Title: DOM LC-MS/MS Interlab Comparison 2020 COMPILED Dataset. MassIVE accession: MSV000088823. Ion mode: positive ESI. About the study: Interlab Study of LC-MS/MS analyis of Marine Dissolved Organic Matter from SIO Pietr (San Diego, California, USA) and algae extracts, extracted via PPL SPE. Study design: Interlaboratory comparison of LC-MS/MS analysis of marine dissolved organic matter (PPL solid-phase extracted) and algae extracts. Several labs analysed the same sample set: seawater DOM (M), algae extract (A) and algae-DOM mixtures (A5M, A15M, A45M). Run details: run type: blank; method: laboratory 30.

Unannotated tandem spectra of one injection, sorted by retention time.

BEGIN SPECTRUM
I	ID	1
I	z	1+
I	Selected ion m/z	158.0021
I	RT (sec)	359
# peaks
78.9966|6;97.0071|22;106.9914|32;125.0019|100;148.0177|8
END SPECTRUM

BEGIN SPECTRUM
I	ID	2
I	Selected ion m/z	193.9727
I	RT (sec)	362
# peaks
58.0651|30;135.0433|100;141.9697|7;149.0593|5;170.9568|4
170.9721|9;176.1058|7
END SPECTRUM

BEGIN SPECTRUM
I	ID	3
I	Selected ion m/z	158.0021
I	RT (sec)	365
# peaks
78.9966|6;97.0071|23;106.9913|34;125.0019|100;148.0176|9
END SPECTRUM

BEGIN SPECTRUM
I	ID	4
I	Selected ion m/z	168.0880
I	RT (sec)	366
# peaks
84.9592|24;85.9625|5;102.9697|4;120.9802|1;145.0087|2
146.0291|1;153.0645|7;163.0194|2;166.0723|10;168.0879|100
END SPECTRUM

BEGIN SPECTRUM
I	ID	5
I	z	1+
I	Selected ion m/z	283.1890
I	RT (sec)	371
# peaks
81.0694|47;89.0591|66;93.0695|38;95.0850|46;107.0851|39
127.0748|100;219.1730|56;247.1680|85;265.1784|82;283.1866|76
END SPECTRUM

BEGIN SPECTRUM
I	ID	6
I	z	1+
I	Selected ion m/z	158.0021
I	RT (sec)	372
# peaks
78.9966|6;97.0071|21;106.9913|32;125.0018|100;148.0176|9
END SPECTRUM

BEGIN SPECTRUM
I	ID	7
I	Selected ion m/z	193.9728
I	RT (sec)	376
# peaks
58.0651|31;135.0433|100;141.9696|7;149.0588|5;170.9722|8
176.1057|7
END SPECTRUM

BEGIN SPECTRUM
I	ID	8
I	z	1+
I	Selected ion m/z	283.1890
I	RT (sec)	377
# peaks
81.0694|46;83.0851|48;85.0643|40;89.0592|73;95.0849|38
111.0800|42;119.0849|61;247.1679|64;265.1786|100;283.1871|70
END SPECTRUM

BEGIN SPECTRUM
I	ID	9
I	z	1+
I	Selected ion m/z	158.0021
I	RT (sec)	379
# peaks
78.9966|5;97.0071|22;106.9914|32;125.0019|100;148.0177|9
END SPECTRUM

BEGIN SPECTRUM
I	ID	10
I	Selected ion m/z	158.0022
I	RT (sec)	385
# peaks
78.9966|6;97.0071|23;106.9914|31;125.0019|100;148.0178|9
END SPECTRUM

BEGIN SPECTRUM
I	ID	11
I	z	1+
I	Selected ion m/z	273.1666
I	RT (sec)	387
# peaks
84.9593|4;88.0752|17;89.0784|5;90.9762|4;167.0846|34
168.0880|100;184.0828|4;273.1657|10
END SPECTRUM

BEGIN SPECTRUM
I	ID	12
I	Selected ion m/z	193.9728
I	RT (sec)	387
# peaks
58.0651|31;135.0433|100;141.9696|6;149.0590|5;170.9722|8
176.1058|6
END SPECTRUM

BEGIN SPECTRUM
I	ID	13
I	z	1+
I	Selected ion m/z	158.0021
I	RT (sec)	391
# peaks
78.9966|5;97.0071|22;106.9914|33;125.0019|100;148.0177|10
END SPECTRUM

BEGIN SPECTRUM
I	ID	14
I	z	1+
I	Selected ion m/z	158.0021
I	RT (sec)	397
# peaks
78.9966|6;97.0071|23;106.9913|35;125.0019|100;148.0177|10
END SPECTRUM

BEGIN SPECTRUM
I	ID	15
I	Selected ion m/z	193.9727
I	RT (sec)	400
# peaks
58.0651|30;135.0433|100;135.1161|5;141.9697|6;149.0590|5
170.9722|7;176.1054|5
END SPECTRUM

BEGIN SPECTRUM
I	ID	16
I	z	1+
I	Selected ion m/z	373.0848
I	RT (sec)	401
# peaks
72.9124|6;80.9475|5;90.9762|12;107.9661|5;260.9728|32
275.9962|42;317.0346|17;332.0583|100;350.0691|35;373.0843|17
END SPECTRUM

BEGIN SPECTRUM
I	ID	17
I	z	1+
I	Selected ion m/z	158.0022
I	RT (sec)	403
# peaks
78.9966|6;97.0071|21;106.9914|32;125.0019|100;148.0177|11
END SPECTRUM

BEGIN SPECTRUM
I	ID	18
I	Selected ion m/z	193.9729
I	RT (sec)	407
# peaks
58.0651|29;135.0433|100;141.9697|5;149.0588|6;170.9722|8
176.1054|7
END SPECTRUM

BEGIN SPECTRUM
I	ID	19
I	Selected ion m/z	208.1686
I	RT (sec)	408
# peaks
72.1007|2;84.9592|27;102.9697|5;125.9856|5;143.9961|10
149.0590|4;162.0064|2;184.9713|6;190.1249|2;208.1725|100
END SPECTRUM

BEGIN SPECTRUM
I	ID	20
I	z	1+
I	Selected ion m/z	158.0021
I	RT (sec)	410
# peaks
78.9966|6;95.0850|4;97.0071|22;106.9914|32;125.0019|100
148.0177|10
END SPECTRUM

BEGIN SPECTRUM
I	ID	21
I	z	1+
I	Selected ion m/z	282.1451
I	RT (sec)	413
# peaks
81.0692|4;84.9592|7;216.9489|6;219.9844|4;235.9618|7
264.1631|8;265.1153|5;282.1418|100
END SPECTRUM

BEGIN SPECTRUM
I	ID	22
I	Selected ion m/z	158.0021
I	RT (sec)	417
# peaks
78.9966|6;97.0071|21;106.9914|31;125.0019|100;148.0177|11
END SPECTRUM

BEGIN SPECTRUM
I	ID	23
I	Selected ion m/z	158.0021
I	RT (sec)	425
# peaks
78.9966|6;97.0071|22;106.9914|32;125.0019|100;148.0177|10
END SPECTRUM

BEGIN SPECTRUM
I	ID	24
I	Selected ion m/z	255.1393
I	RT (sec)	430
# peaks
198.0798|51;199.0829|100
END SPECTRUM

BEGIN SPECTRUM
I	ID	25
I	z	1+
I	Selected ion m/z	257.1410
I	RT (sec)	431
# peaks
75.0257|5;93.0355|8;142.1220|4;200.0751|48;201.0789|88
257.1405|100
END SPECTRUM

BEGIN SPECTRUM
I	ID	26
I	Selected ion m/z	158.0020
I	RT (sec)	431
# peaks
78.9966|6;97.0071|21;106.9913|31;125.0019|100;148.0176|11
END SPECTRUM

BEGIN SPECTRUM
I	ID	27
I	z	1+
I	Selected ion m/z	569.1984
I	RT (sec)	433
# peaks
238.1105|12;260.0014|12;278.0113|7;300.0323|49;306.0428|7
316.0634|34;318.0429|33;334.0738|42;357.0906|3;569.1982|100
END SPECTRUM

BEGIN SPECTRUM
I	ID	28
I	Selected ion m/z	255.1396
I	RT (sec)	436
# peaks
198.0799|62;199.0831|100
END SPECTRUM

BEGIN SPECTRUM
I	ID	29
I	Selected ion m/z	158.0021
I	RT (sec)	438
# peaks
78.9966|6;97.0071|22;102.0909|10;106.9914|32;125.0019|100
130.0074|4;148.0177|11
END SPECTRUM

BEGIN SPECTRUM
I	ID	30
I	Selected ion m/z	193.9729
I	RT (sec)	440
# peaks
58.0651|29;135.0433|100;141.9695|5;149.0589|6;170.9722|7
176.1056|5
END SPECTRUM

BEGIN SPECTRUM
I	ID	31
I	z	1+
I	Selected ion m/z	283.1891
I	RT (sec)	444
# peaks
81.0695|55;89.0592|83;95.0849|51;109.1006|53;121.1005|40
123.1162|46;133.0853|37;247.1683|84;265.1790|100;283.1870|81
END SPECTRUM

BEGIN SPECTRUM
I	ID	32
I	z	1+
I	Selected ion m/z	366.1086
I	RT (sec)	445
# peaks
61.0250|2;89.0593|3;90.9761|14;146.1470|3;220.9308|4
221.7735|3;259.2847|3;285.1816|2;331.1877|3;366.1082|100
END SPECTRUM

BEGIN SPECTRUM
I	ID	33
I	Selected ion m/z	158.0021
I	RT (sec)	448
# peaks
78.9966|6;97.0071|23;106.9914|35;125.0019|100;130.0073|4
148.0177|11
END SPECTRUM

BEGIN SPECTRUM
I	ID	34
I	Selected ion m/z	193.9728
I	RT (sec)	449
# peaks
58.0651|30;130.0161|4;135.0433|100;141.9698|6;149.0591|6
170.9722|6;176.1057|6
END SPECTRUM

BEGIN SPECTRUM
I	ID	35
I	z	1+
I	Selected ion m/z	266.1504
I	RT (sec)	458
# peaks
152.0551|7;160.9215|5;219.9826|9;266.1484|100
END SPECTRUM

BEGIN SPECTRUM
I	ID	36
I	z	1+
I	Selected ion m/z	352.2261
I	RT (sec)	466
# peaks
99.0912|6;198.0799|100;223.0749|20;352.2249|40
END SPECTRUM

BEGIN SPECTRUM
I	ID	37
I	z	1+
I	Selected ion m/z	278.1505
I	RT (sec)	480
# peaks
80.9475|100;81.0693|6;90.9764|7;107.9662|24;172.1399|10
260.1285|6;260.1639|28;260.1992|21;260.2355|9;278.1466|94
END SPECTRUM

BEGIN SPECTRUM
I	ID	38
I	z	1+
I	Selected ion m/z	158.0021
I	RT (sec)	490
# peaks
57.0699|4;78.9966|5;95.0850|5;97.0071|24;102.0908|23
106.9914|31;125.0019|100;130.0072|4;148.0177|12
END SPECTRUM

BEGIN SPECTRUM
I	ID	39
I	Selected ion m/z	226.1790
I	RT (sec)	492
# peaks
81.0695|18;83.0851|16;90.9762|15;91.0537|100;95.0850|14
97.1007|12;107.0850|11;163.1473|21;180.1738|40;226.1767|64
END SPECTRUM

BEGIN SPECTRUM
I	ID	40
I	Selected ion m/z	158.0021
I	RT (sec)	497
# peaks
57.0699|4;78.9966|5;95.0850|5;97.0071|21;102.0908|20
106.9913|31;125.0019|100;148.0177|12
END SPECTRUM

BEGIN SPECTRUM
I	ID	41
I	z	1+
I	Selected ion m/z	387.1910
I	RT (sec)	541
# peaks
57.0699|5;71.0488|8;83.0487|14;101.0592|7;175.0146|51
227.0454|4;231.0768|10;275.0664|14;331.1288|100;387.1907|18
END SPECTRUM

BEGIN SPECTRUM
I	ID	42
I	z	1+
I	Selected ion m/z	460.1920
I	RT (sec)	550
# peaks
119.0850|11;337.1119|6;373.1336|24;391.1441|100;396.1499|12
409.1547|7;414.1596|30;437.1770|4
END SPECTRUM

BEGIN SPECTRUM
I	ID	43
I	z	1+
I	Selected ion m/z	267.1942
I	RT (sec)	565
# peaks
57.0699|16;69.0696|14;81.0695|23;95.0850|22;105.0330|30
109.1006|14;221.1888|21;225.1836|52;249.1835|57;267.1972|100
END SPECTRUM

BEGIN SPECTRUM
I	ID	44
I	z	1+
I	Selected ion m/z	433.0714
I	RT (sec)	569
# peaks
164.0694|18;165.0538|45;204.0621|37;247.0699|47;269.0519|21
331.1632|23;348.9779|28;353.1450|36;387.1494|44;405.1599|100
END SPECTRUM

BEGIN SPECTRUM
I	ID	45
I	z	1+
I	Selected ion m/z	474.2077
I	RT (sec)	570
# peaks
351.1273|6;387.1490|28;405.1597|100;410.1651|11;423.1703|7
428.1754|26
END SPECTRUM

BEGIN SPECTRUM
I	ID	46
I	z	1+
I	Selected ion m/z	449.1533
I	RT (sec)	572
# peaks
381.0797|7;383.0949|15;403.1214|41;408.1267|15;421.1320|29
426.1373|100;444.1479|14;449.1530|27
END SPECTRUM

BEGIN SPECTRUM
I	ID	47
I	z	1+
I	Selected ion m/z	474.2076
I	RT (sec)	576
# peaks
119.0849|9;351.1274|9;369.1389|8;387.1490|55;405.1596|100
410.1649|15;423.1700|7;428.1750|22
END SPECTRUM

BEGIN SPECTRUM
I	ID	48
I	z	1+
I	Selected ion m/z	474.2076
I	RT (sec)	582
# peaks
351.1269|12;369.1381|15;387.1489|100;405.1593|98;410.1650|20
423.1704|6;428.1738|22
END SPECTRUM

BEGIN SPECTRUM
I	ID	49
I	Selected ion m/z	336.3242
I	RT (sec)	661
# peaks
67.0540|45;69.0696|59;81.0694|91;83.0851|65;95.0850|100
97.1007|52;109.1006|72;301.2873|51;319.2982|100;336.3264|67
END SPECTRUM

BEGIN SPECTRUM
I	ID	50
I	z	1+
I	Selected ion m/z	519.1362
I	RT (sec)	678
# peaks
73.0463|15;91.0568|21;149.0440|14;167.0544|40;239.0936|9
281.0495|10;299.0600|100;344.9742|23;359.0264|10;415.0341|13
END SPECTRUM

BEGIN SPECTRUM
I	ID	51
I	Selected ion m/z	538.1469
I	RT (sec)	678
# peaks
73.0464|15;91.0568|19;281.2935|30;282.2772|100;283.2809|15
285.0081|13;286.0081|14;299.3039|28;355.0678|14;356.0684|31
END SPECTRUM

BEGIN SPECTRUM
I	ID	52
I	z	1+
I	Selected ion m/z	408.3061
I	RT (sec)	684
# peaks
81.0181|100;94.0258|34;108.0413|8;150.0882|13;164.1040|12
178.1195|11;206.1508|11;221.1738|34;250.1763|71;266.1716|12
END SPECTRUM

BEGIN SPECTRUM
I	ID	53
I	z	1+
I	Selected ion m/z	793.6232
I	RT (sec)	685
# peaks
81.0181|86;94.0258|30;164.1037|11;178.1192|12;206.1501|12
220.1659|11;221.1737|55;236.1607|23;250.1763|100;266.1713|23
END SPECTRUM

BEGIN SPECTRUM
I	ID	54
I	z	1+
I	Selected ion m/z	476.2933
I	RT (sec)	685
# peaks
81.0181|98;90.9761|63;94.0258|30;164.1035|12;178.1189|17
206.1505|14;221.1738|58;236.1609|23;250.1764|100;266.1701|20
END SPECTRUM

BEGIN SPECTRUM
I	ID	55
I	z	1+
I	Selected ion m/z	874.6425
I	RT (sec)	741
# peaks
71.0852|11;327.0764|26;397.1543|27;467.2323|32;537.3101|100
END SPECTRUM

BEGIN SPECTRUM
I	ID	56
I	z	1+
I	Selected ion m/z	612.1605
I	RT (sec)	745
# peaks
73.0465|11;91.0569|7;223.0624|39;225.0417|27;281.0498|11
285.0083|14;297.0810|17;299.0602|100;355.0680|58
END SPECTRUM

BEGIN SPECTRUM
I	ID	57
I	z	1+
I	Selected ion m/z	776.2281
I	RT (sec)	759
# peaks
73.0464|67;91.0568|47;223.0623|32;225.0415|25;285.0081|61
299.0601|78;355.0678|100;359.0263|59;371.0991|28;429.0864|24
END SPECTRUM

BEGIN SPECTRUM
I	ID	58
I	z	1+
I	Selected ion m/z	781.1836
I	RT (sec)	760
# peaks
73.0464|20;91.0569|18;287.0049|9;299.0585|9;301.0578|12
356.0686|8;357.0653|12;358.0654|13;361.0244|7;781.1833|100
END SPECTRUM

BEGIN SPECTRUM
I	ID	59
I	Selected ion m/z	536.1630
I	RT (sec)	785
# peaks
73.0464|14;91.0569|10;149.0441|16;167.0546|30;239.0937|9
281.0496|12;299.0602|100;344.9745|15;359.0263|10;415.0345|16
END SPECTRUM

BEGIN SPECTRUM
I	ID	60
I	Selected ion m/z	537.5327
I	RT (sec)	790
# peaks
73.0464|35;91.0568|17;149.0442|35;167.0546|44;282.2777|50
299.0602|100;300.0607|94;301.0582|37;345.9748|17;416.0354|21
END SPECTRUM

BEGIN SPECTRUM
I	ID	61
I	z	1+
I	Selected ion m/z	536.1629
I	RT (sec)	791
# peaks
73.0464|17;91.0567|10;149.0443|22;167.0547|22;239.0931|10
281.0498|14;299.0604|100;344.9748|17;359.0270|9;415.0350|18
END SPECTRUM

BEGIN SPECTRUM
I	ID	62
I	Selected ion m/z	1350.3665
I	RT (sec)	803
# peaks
149.0441|17;167.0545|47;221.0831|19;225.0416|58;239.0936|90
285.0083|31;299.0602|100;355.0680|73;359.0264|59;429.0865|36
END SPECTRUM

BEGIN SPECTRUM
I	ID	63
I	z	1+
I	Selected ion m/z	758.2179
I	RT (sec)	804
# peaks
73.0464|20;91.0569|40;167.0546|42;225.0417|21;239.0936|30
299.0603|100;355.0681|20;359.0265|44;415.0346|16;429.0867|16
END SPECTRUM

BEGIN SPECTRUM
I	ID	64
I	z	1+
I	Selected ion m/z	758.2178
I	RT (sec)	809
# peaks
73.0464|41;91.0568|27;149.0441|22;167.0546|35;225.0416|21
239.0935|29;299.0602|100;355.0678|19;359.0263|42;415.0343|18
END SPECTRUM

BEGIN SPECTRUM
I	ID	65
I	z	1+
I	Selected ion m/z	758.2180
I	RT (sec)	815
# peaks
73.0464|42;91.0569|23;149.0441|23;167.0546|32;225.0417|22
239.0937|28;299.0602|100;344.9745|18;355.0680|17;359.0266|41
END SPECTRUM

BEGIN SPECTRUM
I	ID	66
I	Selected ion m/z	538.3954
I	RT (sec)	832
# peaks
90.9763|2;129.9869|3;265.9608|2;281.2936|5;282.2749|17
283.2811|16;299.3043|5;300.3073|4;301.0576|1;538.3953|100
END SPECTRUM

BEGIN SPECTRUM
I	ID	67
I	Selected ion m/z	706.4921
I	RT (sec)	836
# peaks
57.0699|6;327.0760|5;383.1386|23;439.2010|53;495.2634|100
551.3257|52;607.3880|54;663.4501|44
END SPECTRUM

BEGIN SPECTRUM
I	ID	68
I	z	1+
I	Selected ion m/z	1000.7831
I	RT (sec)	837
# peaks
327.0763|6;355.0676|4;383.1385|22;439.2010|49;495.2633|100
551.3255|52;607.3878|52;663.4501|38
END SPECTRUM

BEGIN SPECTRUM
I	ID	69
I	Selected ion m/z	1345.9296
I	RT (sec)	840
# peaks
440.2043|45;495.2632|67;496.2666|100;497.2695|61;552.3289|58
553.3318|43;608.3910|54;609.3943|43;664.4534|77;665.4566|76
END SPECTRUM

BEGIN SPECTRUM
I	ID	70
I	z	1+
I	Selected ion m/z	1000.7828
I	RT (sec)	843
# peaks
73.0464|8;91.0569|9;285.0088|8;355.0684|10;383.1386|21
439.2007|49;495.2634|100;551.3256|53;607.3880|58;663.4500|41
END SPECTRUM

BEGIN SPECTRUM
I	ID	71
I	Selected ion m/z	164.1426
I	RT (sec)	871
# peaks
72.9367|19;82.0133|14;90.9472|7;100.0238|28;113.9630|100
118.0341|7;131.9735|34;137.0701|6;154.9891|6;164.1423|84
END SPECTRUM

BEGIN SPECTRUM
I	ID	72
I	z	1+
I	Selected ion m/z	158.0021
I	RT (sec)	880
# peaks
78.9966|8;97.0070|20;106.9913|42;112.1114|8;125.0018|100
128.9500|5;148.0176|8
END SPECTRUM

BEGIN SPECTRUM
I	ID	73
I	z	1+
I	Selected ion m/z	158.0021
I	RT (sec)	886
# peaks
55.9344|6;78.9966|9;97.0071|22;106.9914|45;112.1115|5
125.0019|100;128.9501|8;146.9604|6;148.0176|7
END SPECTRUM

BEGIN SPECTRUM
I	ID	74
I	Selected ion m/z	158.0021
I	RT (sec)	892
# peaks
55.9344|10;78.9966|7;97.0071|22;106.9913|37;125.0018|100
128.9500|11;135.9447|6;146.9605|10;148.0176|5;153.9550|5
END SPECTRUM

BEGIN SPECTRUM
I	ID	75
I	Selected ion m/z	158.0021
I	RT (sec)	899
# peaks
55.9344|12;78.9966|6;97.0071|22;106.9913|35;125.0019|100
128.9500|13;135.9447|7;146.9605|13;148.0177|4;153.9550|7
END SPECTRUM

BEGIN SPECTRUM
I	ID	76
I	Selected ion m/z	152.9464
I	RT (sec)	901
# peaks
70.9415|15;88.9519|12;102.0214|41;107.0003|20;111.9677|43
112.0056|11;120.0318|23;129.9783|30;130.0161|100;148.0264|35
END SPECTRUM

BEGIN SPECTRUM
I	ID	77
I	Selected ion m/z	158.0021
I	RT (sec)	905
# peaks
55.9344|13;78.9966|7;97.0071|22;106.9914|38;111.9677|5
125.0019|100;128.9501|14;135.9447|7;146.9605|13;153.9550|7
END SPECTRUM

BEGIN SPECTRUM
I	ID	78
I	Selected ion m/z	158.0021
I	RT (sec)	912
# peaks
55.9344|11;78.9966|7;97.0071|22;106.9913|37;111.9677|5
125.0019|100;128.9500|13;135.9447|7;146.9605|12;153.9550|7
END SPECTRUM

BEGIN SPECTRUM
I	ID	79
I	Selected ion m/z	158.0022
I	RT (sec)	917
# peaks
55.9344|12;78.9966|6;97.0071|21;106.9913|37;111.9677|5
125.0019|100;128.9500|13;135.9447|6;146.9605|11;153.9550|7
END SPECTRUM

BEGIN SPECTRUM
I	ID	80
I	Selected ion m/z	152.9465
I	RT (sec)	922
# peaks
70.9414|12;88.9897|10;102.0214|37;107.0003|19;111.9677|31
112.0056|10;120.0318|21;129.9783|20;130.0161|100;148.0263|33
END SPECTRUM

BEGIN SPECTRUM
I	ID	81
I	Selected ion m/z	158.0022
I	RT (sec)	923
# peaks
55.9344|12;78.9966|7;97.0071|22;106.9913|40;111.9677|5
125.0018|100;128.9500|13;135.9447|7;146.9605|11;153.9550|6
END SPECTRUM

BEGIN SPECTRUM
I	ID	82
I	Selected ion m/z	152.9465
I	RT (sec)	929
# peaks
70.9414|11;88.9897|10;102.0214|41;107.0003|21;111.9677|31
112.0055|10;120.0317|22;129.9783|21;130.0161|100;148.0262|31
END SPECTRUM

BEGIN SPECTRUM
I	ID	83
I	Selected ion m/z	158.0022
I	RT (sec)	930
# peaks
55.9344|11;78.9966|7;97.0071|21;106.9914|37;111.9677|5
125.0019|100;128.9501|12;135.9447|6;146.9606|10;153.9551|6
END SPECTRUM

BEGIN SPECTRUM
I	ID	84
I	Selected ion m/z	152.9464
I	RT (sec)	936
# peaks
70.9414|9;84.0108|10;102.0214|37;107.0002|19;111.9677|27
112.0055|10;120.0318|23;129.9783|19;130.0160|100;148.0264|34
END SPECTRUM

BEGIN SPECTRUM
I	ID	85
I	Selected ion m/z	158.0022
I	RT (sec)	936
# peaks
55.9344|10;78.9966|7;97.0071|22;106.9913|36;111.9677|5
125.0019|100;128.9500|11;135.9447|5;146.9605|10;153.9551|6
END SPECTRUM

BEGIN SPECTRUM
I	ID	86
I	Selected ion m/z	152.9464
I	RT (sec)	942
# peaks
70.9414|10;88.9897|9;102.0214|37;107.0002|19;111.9677|25
112.0056|10;120.0318|21;129.9783|19;130.0160|100;148.0263|33
END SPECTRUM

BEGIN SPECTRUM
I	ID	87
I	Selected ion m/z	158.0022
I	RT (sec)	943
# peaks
55.9344|9;78.9966|7;97.0071|21;106.9913|39;111.9677|5
125.0019|100;128.9500|12;135.9447|6;146.9605|10;153.9550|5
END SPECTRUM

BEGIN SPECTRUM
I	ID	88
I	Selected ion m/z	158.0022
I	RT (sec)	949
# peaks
55.9344|12;78.9966|8;97.0071|21;106.9914|40;111.9677|5
125.0019|100;128.9501|13;135.9447|6;146.9606|10;153.9550|6
END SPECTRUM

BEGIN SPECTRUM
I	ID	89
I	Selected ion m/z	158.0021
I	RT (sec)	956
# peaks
55.9344|10;78.9966|7;97.0071|22;106.9914|38;111.9677|5
125.0019|100;128.9500|12;135.9447|6;146.9606|11;153.9551|5
END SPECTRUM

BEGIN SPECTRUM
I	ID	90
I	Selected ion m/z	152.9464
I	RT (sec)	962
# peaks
70.9414|10;88.9897|9;102.0214|38;107.0002|18;111.9677|25
112.0055|9;120.0318|23;129.9782|18;130.0160|100;148.0263|31
END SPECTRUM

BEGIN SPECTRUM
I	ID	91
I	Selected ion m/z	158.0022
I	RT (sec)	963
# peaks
55.9344|9;78.9966|7;97.0071|21;106.9913|40;111.9677|5
125.0018|100;128.9500|11;135.9447|5;146.9605|9;153.9550|5
END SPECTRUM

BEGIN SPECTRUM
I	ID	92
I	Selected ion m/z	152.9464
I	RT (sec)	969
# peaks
70.9414|10;88.9897|9;102.0213|39;107.0002|20;111.9677|25
112.0056|11;120.0317|21;129.9783|18;130.0160|100;148.0263|36
END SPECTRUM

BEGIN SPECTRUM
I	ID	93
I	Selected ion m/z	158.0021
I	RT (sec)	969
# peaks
55.9344|10;78.9966|8;97.0070|22;106.9913|40;111.9677|5
125.0018|100;128.9500|11;135.9446|5;146.9605|8;153.9550|5
END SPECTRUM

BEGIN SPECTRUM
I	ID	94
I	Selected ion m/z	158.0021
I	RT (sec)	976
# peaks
55.9344|7;78.9966|8;97.0071|22;106.9913|41;111.9677|5
125.0019|100;128.9500|9;135.9447|4;146.9605|7;153.9550|4
END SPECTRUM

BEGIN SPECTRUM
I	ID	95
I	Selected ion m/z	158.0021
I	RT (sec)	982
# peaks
55.9344|9;78.9966|7;97.0071|21;106.9913|39;111.9677|4
125.0018|100;128.9500|11;135.9447|5;146.9605|9;153.9550|5
END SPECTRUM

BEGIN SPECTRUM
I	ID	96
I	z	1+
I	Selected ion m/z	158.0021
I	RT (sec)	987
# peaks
55.9344|7;78.9966|7;97.0071|21;106.9914|41;111.9677|5
125.0019|100;128.9500|9;135.9447|4;146.9606|7
END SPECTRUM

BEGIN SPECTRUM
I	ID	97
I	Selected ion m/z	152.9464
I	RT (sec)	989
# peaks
70.9414|10;88.9897|11;102.0214|40;107.0003|20;111.9677|25
112.0056|10;120.0318|23;129.9783|18;130.0160|100;148.0263|32
END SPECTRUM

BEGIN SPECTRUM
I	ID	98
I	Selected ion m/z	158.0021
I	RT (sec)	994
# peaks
55.9344|9;78.9966|7;97.0071|21;106.9913|40;125.0019|100
128.9500|10;135.9448|5;146.9605|8;153.9551|5
END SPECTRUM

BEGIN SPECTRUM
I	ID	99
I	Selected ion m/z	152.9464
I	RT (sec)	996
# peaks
84.0109|10;88.9897|10;102.0214|40;107.0002|21;111.9677|26
112.0056|11;120.0318|21;129.9783|19;130.0160|100;148.0262|31
END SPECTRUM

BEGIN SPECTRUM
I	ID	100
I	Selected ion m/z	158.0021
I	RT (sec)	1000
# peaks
55.9344|9;78.9966|8;97.0071|22;106.9913|41;125.0018|100
128.9500|11;135.9447|5;146.9604|9;153.9549|5
END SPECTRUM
